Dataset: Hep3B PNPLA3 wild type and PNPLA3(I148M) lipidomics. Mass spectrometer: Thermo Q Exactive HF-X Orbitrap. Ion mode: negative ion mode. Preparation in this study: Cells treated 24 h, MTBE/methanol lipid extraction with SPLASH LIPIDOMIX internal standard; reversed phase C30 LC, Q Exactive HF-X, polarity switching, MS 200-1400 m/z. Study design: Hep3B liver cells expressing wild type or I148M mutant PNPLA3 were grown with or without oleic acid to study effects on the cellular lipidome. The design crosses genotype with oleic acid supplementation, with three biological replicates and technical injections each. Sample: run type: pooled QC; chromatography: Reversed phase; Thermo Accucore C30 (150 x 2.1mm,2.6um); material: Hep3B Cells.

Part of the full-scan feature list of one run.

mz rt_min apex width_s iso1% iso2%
816.501 9.49 3.6e5 20 55 -
798.529 9.51 3.4e6 13 47 15
907.534 9.54 2.4e6 8 52 17
806.498 9.60 5.1e6 8 60 19
710.477 9.61 2.0e6 7 49 11
564.403 9.61 5.7e5 7 35 7
686.477 9.67 1.6e6 8 44 -
874.560 9.67 3.8e5 13 50 20
774.529 9.69 9.8e6 28 46 13
832.514 9.70 3.3e6 9 - -
833.518 9.70 3.1e6 19 37 -
857.518 9.76 2.2e7 6 51 16
925.506 9.76 6.3e5 5 56 17
1271.747 9.78 1.1e6 9 76 36
786.506 9.78 6.2e5 9 50 15
693.471 9.78 4.0e5 6 36 -
736.492 9.79 9.2e6 8 47 12
673.528 9.79 4.1e5 11 56 -
733.550 9.81 7.3e6 12 43 11
759.518 9.81 1.1e6 12 50 12
821.534 9.84 1.8e6 10 51 15
797.534 9.84 9.2e5 13 - -
819.518 9.85 3.6e5 11 61 -
883.534 9.88 4.3e7 8 52 16
951.521 9.88 1.4e6 8 50 17
762.600 9.88 3.9e5 16 52 -
835.524 9.88 3.5e5 20 - -
1019.509 9.90 3.8e5 9 52 -
762.505 9.91 5.5e5 7 - -
782.498 9.96 6.5e6 9 45 12
732.482 9.96 4.1e6 11 44 12
719.487 9.97 2.2e6 13 43 -
909.550 9.97 9.5e5 9 56 16
802.551 9.97 5.2e5 48 - -
712.492 10.02 2.1e6 8 48 13
736.518 10.03 1.7e6 11 48 -
808.513 10.06 5.9e6 9 49 16
859.534 10.06 1.5e6 8 60 17
748.488 10.08 4.6e5 3 52 -
745.503 10.09 1.7e6 18 48 -
769.503 10.11 5.9e5 7 53 -
824.545 10.14 3.3e7 12 51 15
1068.668 10.15 5.1e6 7 61 23
758.498 10.15 2.4e6 13 44 11
892.532 10.15 1.1e6 12 49 14
834.528 10.17 6.4e5 12 50 -
1022.661 10.17 3.9e5 9 49 21
762.532 10.19 2.4e6 8 48 -
721.503 10.21 6.8e5 7 - -
795.518 10.21 6.3e5 10 49 -
850.560 10.24 9.5e6 12 52 16
823.549 10.25 6.8e5 13 - -
736.493 10.27 2.9e7 7 46 12
828.563 10.27 1.6e6 6 39 12
804.479 10.27 8.5e5 7 45 -
784.513 10.27 7.3e5 10 45 -
821.534 10.29 1.3e6 7 63 -
847.549 10.30 9.2e5 7 46 -
812.546 10.33 8.3e5 12 66 15
801.548 10.34 1.7e6 52 - -
859.535 10.36 2.6e6 7 51 16
762.507 10.37 3.4e7 9 49 13
747.518 10.37 7.6e6 12 49 14
830.495 10.39 1.1e6 8 57 -
719.587 10.40 6.4e5 12 39 31
729.616 10.42 8.4e6 14 52 14
820.514 10.42 7.3e5 7 44 -
771.519 10.42 5.7e5 11 53 -
883.534 10.43 5.3e6 5 54 -
622.466 10.43 2.1e6 7 37 7
746.610 10.43 2.0e6 20 39 13
554.479 10.43 1.9e6 8 40 7
724.493 10.45 7.7e5 7 37 13
778.637 10.46 1.1e6 14 - -
843.593 10.46 7.6e5 12 59 23
847.534 10.46 4.2e5 9 - -
797.603 10.48 1.1e7 15 51 14
885.549 10.48 4.8e6 8 47 15
712.492 10.48 1.1e6 9 39 -
838.561 10.48 9.3e5 17 46 15
753.542 10.48 7.3e5 8 36 10
700.493 10.48 6.8e5 7 37 -
906.616 10.48 5.9e5 8 56 23
383.353 10.49 5.0e5 7 28 -
788.546 10.51 2.3e6 24 45 -
777.634 10.51 2.3e6 13 - -
909.551 10.51 4.4e5 10 56 21
773.534 10.54 5.3e7 12 49 14
709.647 10.54 2.7e6 14 46 -
841.521 10.54 1.0e6 11 57 16
725.642 10.55 1.1e6 29 59 -
746.498 10.55 5.5e5 11 - -
871.534 10.58 3.1e6 6 52 14
750.506 10.58 2.1e6 8 55 13
784.513 10.58 2.1e6 10 51 14
897.550 10.58 7.2e5 7 52 -
1476.100 10.58 6.9e5 5 97 44
747.566 10.63 1.0e8 9 46 11
687.543 10.63 6.5e6 8 41 9
815.554 10.63 2.8e6 11 42 12
1450.132 10.63 1.9e6 7 91 46
808.511 10.63 1.3e6 8 53 -
740.547 10.66 1.5e7 6 42 10
747.597 10.66 1.0e6 7 - -
739.541 10.66 9.7e5 6 - -
810.528 10.66 8.3e5 10 47 -
1443.113 10.66 4.9e5 5 77 36
877.524 10.66 3.9e5 11 43 -
580.494 10.68 3.3e6 9 40 9
814.560 10.68 7.8e5 12 - -
850.560 10.73 1.9e7 9 50 16
648.482 10.73 3.3e6 9 40 10
777.634 10.73 1.3e6 4 48 16
918.548 10.73 5.8e5 9 56 20
729.615 10.77 5.7e6 17 51 15
659.513 10.77 1.8e6 5 42 9
773.534 10.79 8.7e6 8 - -
745.610 10.79 2.3e6 11 - -
733.502 10.79 7.4e5 7 39 -
365.342 10.79 4.7e5 6 - -
796.515 10.79 3.9e5 9 - -
782.638 10.80 5.5e6 11 47 12
738.509 10.80 1.3e6 7 43 -
753.539 10.80 7.0e5 14 - -
747.609 10.80 5.0e5 10 31 -
747.521 10.80 4.4e5 6 53 -
799.550 10.82 7.1e6 8 55 -
248.960 10.82 5.3e6 10 5 -
726.508 10.82 1.1e6 7 41 11
712.493 10.82 7.9e5 8 46 -
761.531 10.82 6.1e5 6 - -
563.228 10.82 5.5e5 6 41 41
505.350 10.82 4.6e5 8 - -
561.227 10.82 4.0e5 6 - -
562.229 10.82 4.0e5 6 - -
560.228 10.82 3.8e5 6 - -
744.564 10.83 7.2e6 5 48 13
698.557 10.83 1.0e6 4 36 -
759.519 10.83 6.2e5 7 58 -
1456.057 10.83 4.1e5 7 103 46
818.517 10.85 8.8e5 12 52 22
690.508 10.85 8.6e5 12 45 13
762.508 10.86 6.9e7 10 47 13
750.529 10.86 3.1e7 14 43 11
876.576 10.86 6.4e6 12 55 14
812.550 10.86 1.8e6 5 50 -
1468.037 10.86 6.4e5 8 94 50
859.534 10.88 7.4e5 7 53 -
830.495 10.91 1.1e6 11 62 -
1526.021 10.92 4.4e5 5 90 45
1494.052 10.94 1.3e6 6 78 40
762.427 10.94 4.8e5 9 - -
838.560 10.94 4.3e5 10 44 -
766.519 10.94 3.8e5 11 - -
773.581 10.95 3.6e6 9 50 15
1482.073 10.95 5.6e5 10 107 39
1552.037 10.95 4.1e5 6 79 45
662.477 10.98 5.6e5 8 31 -
1508.090 10.99 2.2e6 15 88 39
782.888 10.99 3.7e5 16 - -
788.524 11.01 7.0e7 9 51 14
778.551 11.01 1.5e7 20 22 4
716.522 11.01 3.6e6 24 - -
1520.068 11.01 1.9e6 8 99 49
885.550 11.01 1.2e6 10 48 17
856.512 11.01 9.0e5 9 50 24
718.531 11.01 4.3e5 16 - -
1578.054 11.01 4.1e5 7 121 62
844.532 11.02 1.9e6 19 - -
776.611 11.02 7.3e5 18 - -
214.473 11.04 3.9e5 5 - -
776.545 11.05 1.3e8 20 47 -
909.549 11.05 5.1e6 6 52 18
720.498 11.05 4.6e5 7 40 -
1570.081 11.05 3.8e5 5 79 57
717.526 11.10 1.5e6 20 - -
214.477 11.10 4.2e5 23 - -
826.561 11.11 7.1e7 10 50 15
1558.105 11.11 1.9e6 10 97 61
1534.105 11.11 1.3e6 16 106 46
845.536 11.11 9.4e5 18 37 -
894.548 11.11 9.4e5 10 64 21
776.461 11.11 9.1e5 20 - -
1608.119 11.11 5.6e5 7 87 66
746.514 11.11 4.1e5 8 - -
776.478 11.13 6.0e5 19 - -
1584.122 11.14 9.5e5 12 115 50
688.492 11.18 1.4e7 10 39 10
852.576 11.23 2.5e7 13 54 16
734.498 11.23 6.9e5 7 39 -
787.550 11.23 6.8e5 12 - -
860.545 11.23 5.9e5 9 - -
920.565 11.23 3.9e5 11 71 -
834.529 11.24 2.2e7 8 56 16
1593.092 11.24 4.4e5 6 50 -
861.550 11.26 1.6e7 7 51 15
840.553 11.27 6.8e5 7 52 -
749.581 11.29 3.4e6 10 45 11
1546.083 11.29 4.3e5 8 97 -
738.875 11.29 4.0e5 5 - -
738.508 11.30 1.1e8 8 46 13
568.494 11.30 1.6e6 7 38 9
1496.070 11.30 1.4e6 10 100 55
806.496 11.30 1.2e6 8 44 20
1478.021 11.30 9.8e5 5 97 60
1470.053 11.30 8.1e5 10 90 68
636.482 11.30 5.0e5 7 54 -
870.548 11.33 9.1e5 35 - -
868.466 11.33 3.5e5 5 - -
760.514 11.34 1.1e7 13 43 14
1504.036 11.34 1.1e6 6 85 36
878.591 11.36 1.0e6 14 61 -
802.560 11.37 6.3e7 31 47 -
721.503 11.37 3.3e6 7 52 14
913.573 11.37 4.9e5 13 - -
770.720 11.37 4.7e5 5 - -
877.920 11.37 4.7e5 6 - -
1625.064 11.37 4.6e5 3 98 -
893.281 11.37 4.3e5 7 - -
758.403 11.37 4.3e5 8 - -
885.550 11.39 1.6e8 6 53 16
833.514 11.39 9.3e5 10 - -
1772.102 11.39 8.4e5 5 134 61
214.471 11.39 4.5e5 12 - -
764.124 11.39 4.4e5 6 148 -
221.387 11.39 3.6e5 7 - -
764.524 11.40 1.5e8 10 47 13
231.931 11.40 2.1e6 7 - -
214.474 11.40 6.7e5 21 - -
802.648 11.40 3.6e5 24 - -
1651.080 11.42 2.6e6 5 94 54
1530.052 11.42 2.0e6 7 72 50
1522.084 11.42 1.5e6 10 103 58
953.537 11.42 1.5e6 7 47 20
1643.111 11.42 1.1e6 6 101 65
885.468 11.42 7.4e5 5 - -
747.519 11.43 2.5e7 10 46 12
832.511 11.43 1.9e6 10 - -
894.481 11.43 4.9e5 10 - -
848.544 11.43 4.6e5 15 72 -
1548.098 11.43 4.6e5 11 - -
911.566 11.47 2.9e6 12 57 -
1549.103 11.47 4.1e5 11 - -
786.529 11.49 8.5e6 11 49 -
871.551 11.49 4.7e5 38 - -
790.539 11.50 1.2e7 8 49 15
828.576 11.52 2.4e7 15 49 15
714.508 11.53 2.3e7 9 45 13
761.580 11.55 1.4e6 14 44 -
782.496 11.58 5.9e5 9 53 16
861.550 11.59 1.4e6 7 57 -
773.534 11.61 9.9e6 9 49 14
810.529 11.62 2.3e7 10 50 14
740.524 11.64 4.0e7 9 44 12
808.511 11.64 9.8e5 11 46 -
746.513 11.68 3.2e6 7 - -
864.577 11.68 3.8e5 13 - -
836.544 11.69 7.5e6 10 54 15
840.577 11.69 5.6e5 14 51 21
726.508 11.69 5.0e5 8 38 -
764.546 11.74 5.0e6 11 46 13
797.535 11.74 1.3e6 8 50 13
772.529 11.75 1.2e6 10 - -
873.550 11.77 7.9e5 6 40 -
737.583 11.78 8.7e5 11 42 -
797.605 11.80 3.8e7 12 47 13
796.598 11.80 2.6e6 11 - -
752.524 11.80 1.6e6 11 47 16
865.592 11.81 1.1e6 13 58 -
824.545 11.81 5.8e5 15 55 -
878.592 11.83 1.4e6 15 53 18
790.562 11.87 2.2e7 14 49 13
852.576 11.87 5.1e6 14 51 -
1096.699 11.87 7.2e5 8 61 21
896.563 11.87 6.0e5 15 58 21
582.510 11.87 4.0e5 7 38 -
858.549 11.88 6.6e5 13 52 15
709.552 11.90 3.5e6 8 42 10
740.524 11.96 1.2e7 10 45 -
854.591 11.96 6.8e6 18 51 14
775.550 11.96 2.6e6 11 - -
801.565 11.96 2.3e6 10 - -
818.583 11.96 1.1e6 19 19 -
764.524 12.00 3.0e7 8 49 -
816.577 12.00 7.1e6 21 52 -
702.508 12.00 3.5e6 10 45 12
832.511 12.00 9.0e5 9 59 -
887.566 12.01 1.0e7 6 52 16
911.566 12.03 1.2e6 6 53 24
766.538 12.07 1.7e7 10 47 13
728.524 12.10 6.7e6 9 50 14
722.513 12.10 2.2e6 7 48 15
840.576 12.10 1.1e6 16 57 -
235.926 12.10 3.8e5 67 - -
757.646 12.13 3.5e5 9 57 -
582.510 12.16 3.1e7 8 39 9
778.539 12.16 2.8e6 10 48 13
650.498 12.17 1.6e7 8 40 9
752.524 12.17 1.4e7 7 46 12
748.529 12.17 2.9e6 10 47 -
536.505 12.17 2.7e6 8 38 9
572.482 12.17 1.4e6 8 38 32
599.500 12.17 9.8e5 8 42 -
820.511 12.17 5.1e5 8 50 16
862.558 12.17 3.7e5 10 - -
774.529 12.23 1.4e6 14 47 -
812.545 12.25 9.5e6 11 50 14
813.597 12.25 1.7e6 32 56 -
899.566 12.25 1.0e6 7 64 22
793.629 12.25 7.1e5 33 49 15
836.544 12.26 1.8e6 11 48 24
248.960 12.35 3.0e6 15 - -
842.594 12.36 9.6e5 17 - -
754.540 12.38 8.1e5 9 45 16
687.497 12.38 6.3e5 13 46 -
843.594 12.42 8.3e5 13 42 14
713.513 12.42 5.6e5 10 - -
904.607 12.44 1.3e6 7 55 -
838.597 12.44 4.5e5 12 60 -
775.598 12.46 1.3e7 7 46 12
676.514 12.46 1.2e6 6 46 -
715.575 12.46 7.9e5 6 43 -
878.592 12.47 6.1e6 6 54 -
880.607 12.47 4.7e6 8 49 17
913.581 12.47 2.1e6 7 51 16
608.526 12.47 1.7e6 7 45 11
740.524 12.48 3.7e6 8 49 -
846.549 12.48 2.6e6 5 39 11
778.561 12.50 1.0e8 7 46 12
718.540 12.50 2.2e6 7 48 13
1512.120 12.50 1.2e6 5 87 49
1538.136 12.53 4.2e6 7 89 46
887.565 12.54 4.3e6 6 55 -
793.557 12.54 1.7e6 15 - -
816.554 12.56 5.1e6 7 50 -
745.559 12.56 3.7e6 11 26 7
804.506 12.56 1.4e6 12 53 -
906.623 12.56 1.1e6 9 56 -
805.491 12.56 1.1e6 12 - -
804.437 12.56 5.0e5 11 92 -
1564.152 12.57 1.1e7 9 96 52
872.563 12.57 4.8e6 16 53 16
804.160 12.57 1.2e6 14 199 -
201.395 12.57 3.6e5 13 - -
804.577 12.58 3.2e8 13 48 14
797.968 12.58 8.8e5 14 - -
1632.139 12.58 6.7e5 9 91 49
201.143 12.58 6.0e5 13 - -
201.149 12.58 5.8e5 12 - -
812.284 12.58 4.1e5 14 - -
804.990 12.60 1.1e6 12 - -
794.550 12.60 7.6e5 14 56 35
934.536 12.60 7.4e5 14 47 -
798.957 12.60 3.9e5 16 - -
790.540 12.61 4.0e7 8 50 15
1550.116 12.61 1.7e6 7 101 62
805.014 12.61 8.5e5 15 46 -
858.528 12.61 4.9e5 7 44 -
805.164 12.61 4.7e5 12 - -
214.466 12.63 6.1e5 16 - -
1576.133 12.64 5.4e5 12 98 69
821.568 12.64 5.1e5 18 52 -
772.593 12.64 4.0e5 7 - -
1590.168 12.69 5.6e6 11 102 50
690.508 12.69 1.9e6 8 38 -
960.551 12.69 4.1e5 13 68 -
830.665 12.70 9.7e5 10 - -
937.611 12.70 6.8e5 6 47 -
838.560 12.72 1.4e6 11 43 22
830.711 12.72 4.1e5 7 104 -
207.648 12.72 3.6e5 15 - -
770.571 12.73 3.5e6 13 38 16
1616.184 12.73 2.7e6 10 106 53
889.581 12.73 1.3e6 7 50 -
801.614 12.73 1.2e6 10 45 -
837.611 12.73 6.2e5 7 - -
830.154 12.73 5.8e5 9 - -
823.661 12.73 5.7e5 7 - -
831.012 12.73 3.8e5 9 - -
830.592 12.74 1.7e8 14 49 15
898.580 12.74 3.2e6 13 51 16
818.571 12.74 2.0e6 9 47 23
1476.099 12.74 9.2e5 11 - -
831.034 12.74 5.7e5 8 - -
584.526 12.76 4.8e5 6 47 -
863.566 12.79 4.3e6 7 54 15
1477.104 12.79 9.4e5 12 55 18
748.529 12.79 4.8e5 7 59 -
716.524 12.80 6.7e7 10 44 11
1502.116 12.82 2.3e6 13 92 45
880.607 12.82 1.9e6 27 56 20
784.512 12.82 1.3e6 9 40 -
754.540 12.82 6.0e5 16 48 -
1434.054 12.82 3.8e5 7 76 39
1460.070 12.84 9.5e5 9 88 40
901.580 12.87 7.8e5 8 44 -
1528.131 12.89 2.6e6 9 95 45
742.173 12.89 6.6e5 7 - -
742.540 12.90 2.0e8 8 45 12
1486.084 12.90 3.8e6 6 76 37
